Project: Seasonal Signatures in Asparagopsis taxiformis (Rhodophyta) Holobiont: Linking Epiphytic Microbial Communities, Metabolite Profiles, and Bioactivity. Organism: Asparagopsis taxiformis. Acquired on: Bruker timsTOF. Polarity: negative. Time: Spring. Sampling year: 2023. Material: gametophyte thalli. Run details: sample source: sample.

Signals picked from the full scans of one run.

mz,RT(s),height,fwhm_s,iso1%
289.8325,335,3.1e3,7,-
719.4895,335,2.4e3,7,-
717.4931,335,2.2e3,7,-
442.6784,336,3.0e3,10,-
291.8306,336,3.0e3,7,-
444.6750,336,2.6e3,5,-
520.6705,336,2.3e3,30,-
500.6481,338,4.1e3,11,-
432.7981,338,4.0e3,7,-
496.6525,338,3.7e3,8,-
476.7479,338,3.1e3,8,-
474.7494,338,3.1e3,8,-
524.6669,338,2.5e3,30,-
428.8020,338,2.1e3,5,-
300.0914,338,1.7e3,5,-
522.6684,339,3.8e3,22,-
448.7566,339,3.8e3,8,-
326.7524,339,2.1e3,55,-
450.7544,339,1.7e3,5,-
494.6329,340,4.5e3,9,-
570.6896,340,4.3e3,24,-
498.6046,340,3.4e3,7,-
698.4985,340,3.1e3,12,-
544.6396,340,3.0e3,9,-
500.6029,340,2.8e3,6,-
568.6918,340,2.5e3,25,-
496.7301,340,2.3e3,19,-
494.7326,340,2.2e3,18,-
700.4973,340,2.1e3,6,-
414.6826,340,1.8e3,35,-
590.5944,340,1.6e3,14,-
264.8199,340,1.2e3,19,-
484.6259,342,3.4e3,7,-
546.6375,342,2.3e3,6,-
396.6718,342,1.8e3,6,-
592.5916,342,1.5e3,12,-
444.6409,343,3.4e3,9,-
239.1292,343,2.6e3,6,-
650.5631,343,2.1e3,15,-
469.6894,343,1.8e3,8,-
252.7521,345,4.2e3,9,-
370.7387,345,4.1e3,9,-
372.7365,345,4.0e3,8,-
406.7422,345,3.5e3,7,-
668.4902,345,3.2e3,7,-
660.4963,345,3.2e3,9,-
588.5977,345,3.0e3,9,-
648.5653,345,2.1e3,16,-
424.7081,345,2.0e3,7,-
608.9939,345,1.7e3,13,-
161.1004,345,1.6e3,22,-
606.9966,345,1.5e3,10,-
404.7441,346,3.9e3,10,-
430.7419,346,3.5e3,5,-
428.7438,346,3.0e3,7,-
462.6523,346,2.8e3,6,-
586.6002,346,2.6e3,10,-
556.6566,346,2.2e3,9,-
558.6538,346,2.2e3,7,-
380.7447,346,2.1e3,6,-
422.7108,346,2.0e3,7,-
255.2338,346,1.2e3,11,-
638.5819,348,4.1e3,8,-
388.7489,348,4.0e3,7,-
390.7472,348,3.9e3,7,-
508.6703,348,3.6e3,5,-
640.5804,348,3.2e3,5,-
636.5852,348,2.9e3,8,-
606.6381,348,1.8e3,18,-
672.5992,348,1.6e3,7,-
406.8081,349,4.4e3,21,-
219.1388,349,3.2e3,6,-
598.5866,349,1.9e3,17,-
608.6365,349,1.8e3,23,-
596.5853,349,1.8e3,19,-
634.5873,349,1.7e3,9,-
626.5816,349,1.5e3,5,-
392.7461,349,1.3e3,5,-
616.5929,350,4.1e3,8,-
614.5947,350,3.8e3,9,-
618.5907,350,2.7e3,24,-
450.6527,350,2.5e3,11,-
444.6577,350,2.4e3,11,-
612.5969,350,2.2e3,12,-
586.5689,350,1.9e3,6,-
588.5662,350,1.9e3,5,-
594.5776,350,1.8e3,9,-
600.5841,350,1.2e3,9,-
408.8061,352,3.5e3,22,-
572.6872,352,3.4e3,24,-
546.5895,352,2.5e3,13,-
548.5878,352,2.1e3,18,-
580.6755,352,1.7e3,9,-
621.6541,352,1.7e3,15,-
470.6948,352,1.6e3,5,-
537.1727,352,1.5e3,5,-
592.5804,352,1.5e3,8,-
520.7460,353,3.6e3,8,-
676.5959,353,2.8e3,8,-
608.5710,353,2.7e3,5,-
678.5929,353,2.6e3,6,-
606.5734,353,2.2e3,5,-
660.5833,353,2.2e3,7,-
674.5976,353,1.9e3,10,-
326.7522,353,1.2e3,11,-
518.7489,354,2.9e3,7,-
548.6482,354,2.8e3,6,-
522.7431,354,2.4e3,18,-
546.6497,354,2.0e3,5,-
300.8179,354,1.8e3,11,-
517.6468,355,4.0e3,7,-
578.5946,355,2.4e3,7,-
340.8491,355,2.4e3,6,-
548.5671,355,2.3e3,7,-
519.1425,355,2.3e3,4,-
580.5928,355,2.3e3,4,-
539.0480,355,2.2e3,7,-
576.5974,355,1.7e3,6,-
440.7439,355,1.5e3,8,-
262.8217,355,1.1e3,9,-
644.6046,356,4.5e3,8,-
433.1254,356,3.5e3,7,-
604.4938,356,2.6e3,4,-
642.6056,356,2.5e3,9,-
365.2333,356,2.1e3,9,-
648.6009,357,4.4e3,9,-
582.7257,357,3.9e3,6,-
596.5019,357,3.0e3,4,-
397.2602,357,2.9e3,8,-
580.7273,357,2.4e3,5,-
671.0137,357,1.9e3,20,-
222.9152,357,1.5e3,43,-
650.5983,358,3.9e3,8,-
584.7237,358,2.7e3,4,-
652.5971,358,2.0e3,5,-
524.6833,358,1.7e3,8,-
409.0403,358,1.7e3,5,-
476.7468,358,1.5e3,6,-
668.5756,360,2.4e3,9,-
411.0381,360,1.9e3,6,-
635.0369,360,1.4e3,8,-
666.5759,361,4.2e3,6,-
664.5775,361,3.3e3,8,-
433.1611,361,3.1e3,6,-
416.7622,361,2.0e3,5,-
554.6768,361,1.6e3,8,-
662.5802,361,1.3e3,11,-
552.6783,362,1.8e3,12,-
718.5235,362,1.5e3,19,-
557.6395,362,1.4e3,15,-
171.1390,364,4.6e3,8,-
712.5298,364,3.4e3,14,-
716.5263,364,3.4e3,14,-
255.1603,364,2.9e3,10,-
555.6413,364,1.6e3,13,-
374.7105,364,1.6e3,70,-
620.5896,364,1.4e3,16,-
364.8303,364,1.4e3,7,-
634.5985,364,1.3e3,5,-
500.7472,365,2.7e3,7,-
510.6675,365,2.6e3,6,-
508.6696,365,2.0e3,6,-
710.5310,365,1.4e3,10,-
390.0016,366,4.7e3,7,-
103.0036,366,4.3e3,13,-
416.7210,366,4.1e3,9,-
616.6679,366,3.9e3,6,-
414.7230,366,3.6e3,7,-
227.1287,366,2.6e3,6,-
531.8766,366,2.3e3,7,-
418.7191,366,2.3e3,6,-
498.7490,366,2.3e3,6,-
366.8283,366,2.0e3,12,-
363.0963,366,1.6e3,7,-
211.1703,368,4.4e3,6,-
388.0039,368,4.1e3,7,-
410.6691,369,4.4e3,8,-
415.1507,369,4.0e3,6,-
668.6440,369,1.7e3,14,-
367.2487,369,1.4e3,8,-
501.1120,369,1.3e3,9,-
696.5002,371,4.2e3,8,-
257.1758,371,2.8e3,6,-
282.9563,371,2.7e3,8,-
688.4964,371,2.4e3,8,-
690.4943,371,2.4e3,6,-
280.9586,371,2.0e3,11,-
556.6101,372,4.5e3,7,-
538.7025,372,4.3e3,7,-
554.6129,372,4.3e3,8,-
250.8354,372,3.3e3,7,-
254.8309,372,3.2e3,7,-
602.5969,372,3.0e3,8,-
412.7705,372,2.9e3,8,-
604.5959,372,2.1e3,7,-
262.8215,372,1.6e3,9,-
255.2331,372,1.3e3,9,-
576.4986,374,4.2e3,9,-
320.7417,374,4.2e3,8,-
318.7426,374,4.1e3,8,-
592.6952,374,4.1e3,6,-
588.6987,374,3.3e3,8,-
366.7291,374,2.0e3,6,-
241.2176,374,1.2e3,11,-
632.5870,376,4.5e3,10,-
634.5853,376,3.7e3,10,-
566.7135,376,3.0e3,6,-
242.8301,376,2.5e3,8,-
636.5861,376,2.4e3,9,-
630.5895,376,2.4e3,26,-
316.7444,376,1.8e3,8,-
718.5078,376,1.4e3,9,-
292.1922,377,4.7e3,6,-
648.6380,377,3.7e3,5,-
642.6445,377,3.6e3,8,-
352.2130,377,3.5e3,6,-
640.4948,377,2.7e3,5,-
540.7326,377,2.3e3,14,-
666.4781,377,2.2e3,5,-
642.5565,377,1.8e3,6,-
100.9865,377,1.6e3,59,-
720.5046,377,1.5e3,7,-
542.7305,378,2.8e3,14,-
544.7286,378,2.2e3,13,-
670.6399,378,1.8e3,10,-
638.9884,378,1.5e3,10,-
592.6092,380,4.0e3,17,-
252.7519,380,1.8e3,21,-
250.7536,380,1.6e3,26,-
162.9602,380,1.5e3,14,-
594.6077,381,4.3e3,17,-
239.0595,381,3.8e3,6,-
622.5586,381,3.8e3,6,-
620.5613,381,3.6e3,9,-
590.6094,381,2.4e3,16,-
624.5573,381,2.3e3,7,-
596.6065,381,2.2e3,16,-
618.5633,381,1.8e3,5,-
636.5962,381,1.2e3,6,-
638.5974,382,2.4e3,37,-
546.7895,382,2.2e3,5,-
334.8964,382,2.1e3,131,-
544.7925,382,2.0e3,6,-
642.5937,382,1.8e3,15,-
451.2080,382,1.6e3,6,-
312.9146,382,1.4e3,29,-
666.5088,384,4.6e3,9,-
664.5104,384,4.2e3,9,-
419.1828,384,2.4e3,10,-
670.5038,384,2.0e3,7,-
255.2333,384,1.4e3,12,-
668.5069,386,4.0e3,9,-
526.6637,386,3.6e3,5,-
524.6650,386,2.5e3,14,-
640.5960,386,2.4e3,20,-
414.7473,386,1.7e3,14,-
356.8993,387,4.1e3,13,-
528.6608,387,2.5e3,5,-
463.1719,387,2.2e3,5,-
494.6727,387,1.3e3,10,-
352.9031,388,4.1e3,12,-
206.9501,388,3.3e3,166,-
431.1461,388,3.1e3,5,-
423.0561,388,2.9e3,8,-
425.0542,388,2.8e3,8,-
766.4259,388,2.4e3,6,-
550.6631,388,2.4e3,12,-
552.6629,388,1.8e3,7,-
636.5145,389,4.1e3,5,-
640.5097,389,3.2e3,7,-
575.6582,389,2.4e3,6,-
548.6647,389,1.6e3,7,-
758.5097,391,4.4e3,6,-
334.8154,391,4.2e3,6,-
428.8026,391,4.2e3,6,-
336.8129,391,3.8e3,6,-
518.7480,391,3.7e3,7,-
588.6368,391,3.2e3,6,-
704.4232,391,2.7e3,6,-
240.7516,391,2.6e3,14,-
398.8095,391,2.4e3,6,-
238.7536,391,2.3e3,14,-
768.5014,391,2.3e3,6,-
588.5797,391,2.2e3,10,-
414.6827,391,2.1e3,27,-
332.8179,391,2.0e3,6,-
393.1073,391,1.9e3,6,-
598.6619,391,1.6e3,15,-
654.6622,393,4.4e3,7,-
482.6568,393,4.3e3,5,-
808.4513,393,4.2e3,5,-
566.6942,393,4.2e3,7,-
483.6625,393,4.1e3,5,-
616.5747,393,3.7e3,7,-
656.6598,393,3.4e3,7,-
564.6966,393,3.2e3,5,-
618.5726,393,3.0e3,7,-
568.6932,393,3.0e3,5,-
590.5773,393,2.6e3,7,-
406.8595,393,2.6e3,5,-
810.4511,393,2.6e3,5,-
654.4933,393,2.4e3,17,-
652.4929,393,2.1e3,15,-
650.4953,393,2.1e3,15,-
472.7519,393,1.9e3,5,-
656.4928,393,1.5e3,15,-
326.7522,393,1.4e3,28,-
354.8284,394,4.6e3,7,-
534.6909,394,4.4e3,5,-
530.6947,394,4.0e3,7,-
449.1925,394,2.3e3,6,-
298.8209,394,2.3e3,8,-
445.1245,394,2.2e3,7,-
284.9725,394,1.8e3,15,-
682.5031,395,3.2e3,7,-
483.0604,395,2.9e3,6,-
680.5043,395,2.8e3,8,-
481.0619,395,2.6e3,8,-
684.5010,395,2.4e3,6,-
400.6677,395,1.8e3,18,-
473.0731,396,4.4e3,11,-
630.6618,396,2.5e3,6,-
632.6606,396,2.2e3,5,-
471.0752,396,1.9e3,10,-
398.6699,396,1.7e3,9,-
554.9983,396,1.7e3,8,-
124.9244,396,1.3e3,19,-
448.6538,398,2.4e3,27,-
553.0000,398,1.9e3,6,-
322.7575,398,1.6e3,12,-
140.9380,398,1.5e3,6,-
714.9641,398,1.2e3,11,-
425.1579,399,3.6e3,6,-
145.0506,399,3.6e3,6,-
431.1715,399,3.4e3,6,-
465.0927,399,2.4e3,5,-
530.5778,399,2.4e3,21,-
513.0740,399,2.1e3,16,-
824.4968,399,2.0e3,9,-
822.4972,399,2.0e3,8,-
770.5121,399,1.8e3,8,-
768.5147,399,1.8e3,9,-
712.5272,399,1.5e3,7,-
402.6654,399,1.4e3,12,-
557.0435,399,1.3e3,5,-
297.1533,400,3.8e3,9,-
528.5801,400,3.1e3,24,-
404.8163,400,2.1e3,5,-
350.2333,400,1.8e3,8,-
714.5263,400,1.5e3,12,-
816.4613,401,3.4e3,12,-
810.4672,401,3.2e3,9,-
782.3744,401,2.9e3,4,-
526.5823,401,2.2e3,24,-
858.4529,401,1.8e3,6,-
862.4488,401,1.5e3,4,-
814.4628,403,4.6e3,11,-
780.3779,403,4.0e3,7,-
860.4498,403,1.8e3,7,-
410.8280,404,2.0e3,14,-
340.9219,405,2.2e3,6,-
435.2783,406,3.6e3,12,-
358.9146,406,3.5e3,15,-
354.9188,406,3.4e3,15,-
495.2998,406,1.9e3,9,-
204.9134,406,1.6e3,48,-
512.6844,407,1.8e3,5,-
482.7863,407,1.5e3,8,-
162.9605,407,1.4e3,7,-
316.7398,407,1.4e3,44,-
320.7593,407,1.3e3,6,-
322.8076,408,1.7e3,11,-
362.8876,410,3.9e3,7,-
366.8836,410,3.6e3,6,-
602.6661,410,3.4e3,7,-
282.9613,410,3.2e3,10,-
480.6758,410,3.1e3,8,-
612.6563,410,2.8e3,7,-
284.9596,410,2.8e3,6,-
650.6529,410,2.7e3,8,-
562.7123,410,2.6e3,8,-
658.6465,410,2.0e3,8,-
296.7600,410,2.0e3,56,-
564.7105,410,1.9e3,8,-
684.5006,410,1.5e3,8,-
574.7386,410,1.5e3,7,-
594.9642,412,4.5e3,7,-
482.6740,412,4.3e3,8,-
640.5735,412,4.0e3,5,-
446.8099,412,3.8e3,8,-
444.8117,412,3.6e3,10,-
642.5724,412,3.5e3,8,-
484.6711,412,2.8e3,8,-
452.8027,412,2.2e3,7,-
404.8341,412,2.0e3,15,-
100.9869,412,1.8e3,103,-
290.7669,413,2.5e3,45,-
531.0637,413,2.3e3,8,-
702.5658,413,1.7e3,5,-
603.0115,413,1.7e3,11,-
